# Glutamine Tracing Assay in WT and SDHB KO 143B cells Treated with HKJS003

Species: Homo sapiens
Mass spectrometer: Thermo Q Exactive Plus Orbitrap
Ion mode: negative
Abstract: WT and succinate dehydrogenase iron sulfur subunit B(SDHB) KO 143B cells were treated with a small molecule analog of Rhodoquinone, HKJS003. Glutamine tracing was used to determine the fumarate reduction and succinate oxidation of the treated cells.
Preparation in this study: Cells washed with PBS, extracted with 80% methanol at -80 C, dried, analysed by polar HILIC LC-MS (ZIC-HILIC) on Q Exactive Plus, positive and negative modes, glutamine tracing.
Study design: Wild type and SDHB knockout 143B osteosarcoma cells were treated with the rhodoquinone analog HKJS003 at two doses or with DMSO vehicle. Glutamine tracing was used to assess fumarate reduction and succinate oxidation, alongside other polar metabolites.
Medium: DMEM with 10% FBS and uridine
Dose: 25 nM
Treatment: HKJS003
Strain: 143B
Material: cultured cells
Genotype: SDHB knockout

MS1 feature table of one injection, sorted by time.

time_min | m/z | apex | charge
8.22 | 96.055 | 2.0e5 | -
8.22 | 255.100 | 1.9e5 | -
8.22 | 205.073 | 1.8e5 | -
8.22 | 200.057 | 1.7e5 | -
8.22 | 241.084 | 1.7e5 | -
8.22 | 120.019 | 1.6e5 | -
8.22 | 321.123 | 1.4e5 | -
8.22 | 252.101 | 1.4e5 | -
8.22 | 122.024 | 1.4e5 | -
8.22 | 140.046 | 1.3e5 | -
8.22 | 245.078 | 1.3e5 | -
8.22 | 240.089 | 1.3e5 | -
8.22 | 218.103 | 1.3e5 | -
8.22 | 226.073 | 1.2e5 | -
8.22 | 213.078 | 1.2e5 | -
8.22 | 125.023 | 1.2e5 | -
8.22 | 269.116 | 1.2e5 | -
8.22 | 224.093 | 1.2e5 | -
8.22 | 111.008 | 9.5e4 | -
8.22 | 241.012 | 9.4e4 | -
8.22 | 250.085 | 8.9e4 | -
8.22 | 271.095 | 8.9e4 | -
8.22 | 259.095 | 8.6e4 | -
8.22 | 335.095 | 8.5e4 | -
8.22 | 234.100 | 8.5e4 | -
8.22 | 250.095 | 8.4e4 | -
8.22 | 230.068 | 8.0e4 | -
8.22 | 240.100 | 7.3e4 | -
8.22 | 298.142 | 7.1e4 | -
8.22 | 298.106 | 7.1e4 | -
8.22 | 297.111 | 6.8e4 | -
8.22 | 227.068 | 6.5e4 | -
8.22 | 238.085 | 6.5e4 | -
8.22 | 286.105 | 6.3e4 | -
8.22 | 292.096 | 6.2e4 | -
8.22 | 224.057 | 5.9e4 | -
8.22 | 248.115 | 5.8e4 | -
8.22 | 270.111 | 5.8e4 | -
8.23 | 465.137 | 4.0e5 | 1
8.23 | 464.141 | 1.1e5 | -
